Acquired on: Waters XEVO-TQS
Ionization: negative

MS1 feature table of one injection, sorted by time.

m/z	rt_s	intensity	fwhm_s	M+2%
741.292	483	1.1e7	8	-
379.182	483	9.7e6	49	-
136.499	483	8.4e6	49	-
156.095	485	1.7e7	143	-
157.696	485	1.6e7	145	-
157.504	485	1.4e7	155	-
741.164	485	1.3e7	8	-
157.440	485	1.2e7	143	-
224.869	485	1.2e7	37	-
378.798	485	9.7e6	41	-
226.854	485	9.0e6	39	-
157.312	485	8.9e6	59	-
224.485	485	7.7e6	41	-
158.016	487	1.6e7	141	-
247.281	487	7.5e6	22	-
398.775	491	1.5e7	24	-
181.197	491	1.4e7	67	-
113.125	491	7.6e6	16	-
179.212	493	1.7e7	108	-
399.095	493	1.7e7	22	-
334.043	493	8.2e6	12	-
448.459	496	1.6e7	16	-
180.365	496	1.5e7	82	-
399.287	496	1.1e7	16	-
179.276	496	1.1e7	47	-
112.868	496	1.1e7	10	-
112.997	496	9.2e6	14	-
112.676	496	7.7e6	14	-
493.595	496	5.8e6	8	-
398.647	498	1.7e7	16	-
334.107	498	8.0e6	10	-
334.171	498	7.9e6	10	-
333.723	500	8.8e6	14	-
426.626	500	8.6e6	10	-
426.818	500	7.2e6	12	-
396.470	502	8.0e6	12	-
397.110	504	1.2e7	55	-
396.854	504	1.2e7	53	-
298.058	504	8.5e6	16	-
333.979	504	7.4e6	16	-
410.235	506	1.2e7	49	-
396.598	506	1.0e7	39	-
247.473	508	1.7e7	77	-
247.793	508	1.7e7	88	-
461.327	508	1.6e7	14	-
133.105	508	1.6e7	63	-
132.465	508	1.5e7	22	-
341.214	508	1.3e7	53	-
340.830	508	1.3e7	47	-
181.133	510	1.7e7	104	-
157.568	510	1.7e7	126	-
224.933	510	1.6e7	57	-
247.601	510	1.6e7	71	-
178.316	510	1.6e7	100	-
224.549	510	1.6e7	47	-
368.362	510	1.6e7	10	-
248.049	510	1.5e7	88	-
247.345	510	1.4e7	77	-
247.409	510	1.4e7	84	-
397.046	510	1.3e7	65	-
249.778	510	9.4e6	22	-
157.632	512	1.6e7	155	-
397.238	512	1.4e7	53	-
450.955	512	1.1e7	67	-
396.662	512	1.1e7	27	-
410.427	512	1.0e7	27	-
396.086	512	1.0e7	16	-
410.107	514	1.4e7	51	-
450.699	514	1.4e7	47	-
410.299	514	1.3e7	47	-
224.421	514	1.3e7	39	-
451.148	514	1.2e7	49	-
249.906	514	9.2e6	31	-
395.958	516	1.2e7	31	-
396.406	518	1.2e7	37	-
323.094	518	9.2e6	16	-
450.059	520	1.6e7	47	-
218.850	520	1.6e7	65	-
396.918	520	1.4e7	55	-
225.061	520	1.4e7	57	-
410.043	520	1.2e7	55	-
219.298	520	1.1e7	39	-
713.315	520	1.1e7	14	-
397.174	520	1.1e7	55	-
451.212	520	1.0e7	57	-
449.931	522	1.7e7	53	-
409.851	522	1.3e7	47	-
451.019	522	1.2e7	51	-
451.084	522	1.2e7	55	-
264.890	522	1.1e7	47	-
396.726	522	1.1e7	57	-
396.022	522	1.1e7	37	-
297.802	522	1.1e7	35	-
396.534	522	1.1e7	47	-
426.946	522	1.0e7	35	-
326.743	524	1.8e7	47	-
449.995	524	1.6e7	53	-
297.610	524	1.5e7	61	-
340.958	524	1.5e7	51	-
341.022	524	1.5e7	53	-
265.146	524	1.5e7	39	-
312.657	524	1.5e7	59	-
226.726	524	1.5e7	55	-
265.274	524	1.4e7	33	-
297.930	524	1.4e7	43	-
226.982	524	1.3e7	33	-
156.159	524	1.3e7	145	-
226.790	524	1.3e7	45	-
265.018	524	1.3e7	47	-
265.338	524	1.2e7	39	-
337.116	524	1.2e7	39	-
265.082	524	1.2e7	47	-
255.349	524	1.1e7	16	-
126.893	524	1.1e7	31	-
409.787	524	1.0e7	22	-
227.046	524	9.8e6	39	-
226.470	524	9.7e6	16	-
327.192	526	1.7e7	45	-
312.593	526	1.6e7	53	-
450.443	526	1.6e7	49	-
218.914	526	1.6e7	65	-
126.765	526	1.0e7	27	-
396.150	526	1.0e7	35	-
396.790	528	1.3e7	57	-
451.276	528	1.2e7	51	-
127.021	528	9.8e6	24	-
218.786	530	1.5e7	75	-
396.982	530	1.4e7	55	-
341.342	530	1.3e7	41	-
264.762	530	1.1e7	20	-
224.869	532	1.7e7	55	-
219.042	532	1.5e7	69	-
224.485	532	1.4e7	53	-
264.954	532	1.2e7	45	-
297.738	532	1.2e7	47	-
410.171	532	1.2e7	49	-
481.047	532	1.1e7	31	-
227.110	532	1.0e7	14	-
410.363	532	1.0e7	43	-
426.690	532	9.9e6	41	-
316.691	532	9.6e6	12	-
316.627	532	9.4e6	14	-
396.662	532	8.6e6	16	-
326.871	534	1.6e7	51	-
338.589	534	1.6e7	43	-
450.123	534	1.5e7	53	-
248.113	534	1.3e7	82	-
396.214	534	1.2e7	35	-
126.957	534	1.1e7	18	-
481.367	534	9.3e6	14	-
481.239	534	9.1e6	18	-
427.074	534	9.1e6	29	-
326.679	536	1.7e7	47	-
327.320	536	1.7e7	51	-
312.913	536	1.7e7	59	-
340.638	536	1.7e7	55	-
326.807	536	1.6e7	49	-
313.425	536	1.6e7	31	-
341.150	536	1.6e7	53	-
341.278	536	1.6e7	51	-
313.041	536	1.6e7	59	-
219.106	536	1.5e7	69	-
297.866	536	1.5e7	33	-
219.170	536	1.4e7	63	-
298.058	536	1.4e7	43	-
298.314	536	1.4e7	39	-
313.297	536	1.4e7	39	-
265.210	536	1.4e7	39	-
226.662	536	1.3e7	41	-
450.763	536	1.3e7	49	-
264.826	536	1.3e7	43	-
298.186	536	1.3e7	33	-
327.512	536	1.3e7	22	-
297.994	536	1.3e7	45	-
298.250	536	1.3e7	37	-
298.378	536	1.2e7	24	-
341.406	536	1.2e7	43	-
298.442	536	1.1e7	16	-
451.404	536	1.0e7	39	-
337.308	536	9.9e6	22	-
327.128	538	1.7e7	49	-
327.064	538	1.7e7	47	-
313.169	538	1.7e7	57	-
341.086	538	1.6e7	51	-
297.674	538	1.5e7	49	-
450.635	538	1.5e7	47	-
327.448	538	1.4e7	35	-
313.361	538	1.4e7	41	-
340.894	538	1.3e7	49	-
340.766	538	1.2e7	45	-
481.111	538	1.0e7	27	-
126.701	538	9.2e6	18	-
249.778	538	8.8e6	14	-
163.139	540	1.7e7	71	-
327.256	540	1.7e7	49	-
213.407	540	1.6e7	69	-
218.978	540	1.5e7	77	-
298.122	540	1.4e7	59	-
219.234	540	1.4e7	63	-
450.891	540	1.3e7	57	-
409.915	540	1.2e7	35	-
336.924	540	1.1e7	31	-
451.340	540	1.1e7	41	-
480.919	540	1.0e7	18	-
445.193	540	9.1e6	27	-
480.983	540	9.1e6	20	-
445.129	540	8.9e6	22	-
163.203	542	1.5e7	88	-
162.499	542	1.4e7	69	-
170.311	542	1.4e7	63	-
163.267	542	1.4e7	73	-
218.722	542	1.3e7	77	-
340.702	542	1.2e7	51	-
218.594	542	1.2e7	35	-
126.829	542	1.1e7	35	-
218.530	542	1.1e7	35	-
283.523	542	1.0e7	16	-
157.376	542	1.0e7	43	-
427.138	542	9.7e6	22	-
336.796	542	9.5e6	18	-
61.443	544	1.5e7	51	-
162.435	544	1.3e7	53	-
218.658	544	1.2e7	63	-
645.327	544	1.2e7	41	-
163.331	544	1.2e7	12	-
426.754	544	1.1e7	37	-
426.818	544	1.0e7	31	-
182.734	544	9.5e6	16	-
698.975	547	1.6e7	14	-
691.549	547	1.6e7	55	-
645.455	547	1.5e7	47	-
700.191	547	1.4e7	12	-
700.255	547	1.3e7	12	-
700.512	547	1.3e7	10	-
700.384	547	1.2e7	10	-
700.448	547	1.2e7	16	-
698.911	547	1.2e7	10	-
700.127	547	1.2e7	12	-
700.063	547	1.2e7	10	-
700.640	547	1.1e7	16	-
481.303	547	9.7e6	16	-
692.253	547	8.9e6	8	-
699.743	549	1.5e7	14	-
700.576	549	1.4e7	12	-
493.724	549	1.2e7	27	-
699.999	549	1.2e7	14	-
481.175	549	1.0e7	37	-
699.807	549	1.0e7	16	-
645.071	549	1.0e7	24	-
182.926	549	8.6e6	12	-
691.485	551	1.7e7	51	-
691.613	551	1.6e7	39	-
691.357	551	1.6e7	49	-
691.165	551	1.6e7	41	-
691.293	551	1.6e7	55	-
493.660	551	1.6e7	37	-
691.421	551	1.5e7	41	-
691.037	551	1.5e7	41	-
691.101	551	1.4e7	41	-
645.263	551	1.3e7	41	-
645.519	551	1.3e7	39	-
459.663	551	1.2e7	8	-
645.583	551	1.1e7	39	-
645.647	551	1.1e7	24	-
255.477	551	1.1e7	10	-
691.805	551	9.3e6	10	-
399.159	553	1.7e7	14	-
398.647	553	1.5e7	6	-
312.785	553	1.4e7	61	-
312.721	553	1.4e7	69	-
312.849	553	1.4e7	63	-
310.480	553	1.3e7	8	-
398.967	553	1.3e7	10	-
283.587	553	6.7e6	10	-
333.595	555	1.5e7	8	-
333.851	555	1.4e7	6	-
334.043	555	1.4e7	6	-
334.107	555	1.4e7	6	-
155.390	557	1.4e7	149	-
158.144	557	1.0e7	29	-
158.208	557	8.3e6	10	-
157.312	557	7.3e6	12	-
249.650	557	5.8e6	10	-
135.154	559	1.7e7	12	-
134.450	559	1.6e7	41	-
155.326	559	1.4e7	20	-
132.465	559	1.4e7	20	-
133.169	559	1.3e7	16	-
136.819	559	1.3e7	12	-
132.401	559	1.2e7	20	-
134.386	559	1.2e7	18	-
132.337	559	1.1e7	10	-
136.563	559	9.2e6	6	-
136.883	559	9.2e6	16	-
135.218	559	9.0e6	10	-
137.011	559	8.9e6	6	-
156.223	559	8.8e6	12	-
136.627	559	7.8e6	8	-
136.691	559	7.7e6	8	-
136.947	559	7.3e6	10	-
226.854	559	7.2e6	6	-
227.110	559	7.1e6	8	-
224.421	559	7.1e6	10	-
137.139	559	6.1e6	10	-
136.499	559	5.5e6	10	-
224.357	559	5.0e6	12	-
159.617	559	5.0e6	10	-
136.435	559	4.3e6	8	-
159.361	559	3.8e6	10	-
190.931	561	1.6e7	8	-
190.995	561	1.6e7	8	-
190.739	561	1.5e7	6	-
147.001	561	1.5e7	10	-
146.873	561	1.5e7	10	-
147.130	561	1.4e7	10	-
147.065	561	1.4e7	8	-
146.681	561	1.3e7	8	-
146.617	561	1.3e7	12	-
146.745	561	1.3e7	14	-
146.553	561	1.1e7	10	-
147.194	561	9.5e6	10	-
137.075	561	8.6e6	8	-
147.258	561	7.1e6	12	-
159.809	561	6.0e6	10	-
159.745	561	5.8e6	8	-
133.233	561	4.7e6	10	-
190.867	563	1.5e7	8	-
191.059	563	1.5e7	8	-
190.675	563	1.4e7	8	-
146.809	563	1.3e7	10	-
146.937	563	1.3e7	18	-
190.547	563	1.3e7	8	-
190.803	563	1.3e7	8	-
191.187	563	1.1e7	8	-
191.251	563	9.7e6	10	-
146.489	563	8.4e6	10	-
146.425	563	7.6e6	8	-
160.065	563	6.5e6	10	-
159.873	563	6.0e6	10	-
159.937	563	5.5e6	10	-
207.964	563	5.5e6	6	-
159.489	563	5.3e6	8	-
207.708	563	5.0e6	10	-
260.536	563	4.2e6	8	-
255.797	563	4.1e6	8	-
230.440	563	3.6e6	8	-
159.553	565	6.1e6	14	-
232.617	565	5.9e6	8	-
234.859	565	5.8e6	10	-
232.681	565	5.2e6	10	-
232.938	565	5.0e6	10	-
234.602	565	4.9e6	8	-
234.795	565	4.1e6	10	-
235.051	565	4.1e6	10	-
234.731	565	3.7e6	10	-
234.538	565	3.6e6	12	-
234.474	565	3.6e6	10	-
234.923	565	3.5e6	8	-
232.361	565	3.3e6	10	-
234.410	565	3.3e6	10	-
234.987	565	2.8e6	12	-
213.151	567	1.3e7	8	-
212.703	567	9.5e6	10	-
124.011	571	1.5e6	10	-
214.880	571	1.5e6	10	-
117.031	571	1.3e6	18	-
125.805	573	1.2e6	10	-
123.691	573	1.2e6	14	-
255.157	575	4.2e6	24	-
194.965	575	1.9e6	14	-
126.061	575	1.0e6	16	-
214.944	575	9.9e5	12	-
255.093	577	3.1e6	31	-
151.036	581	1.8e6	12	-
150.716	587	1.8e6	12	-
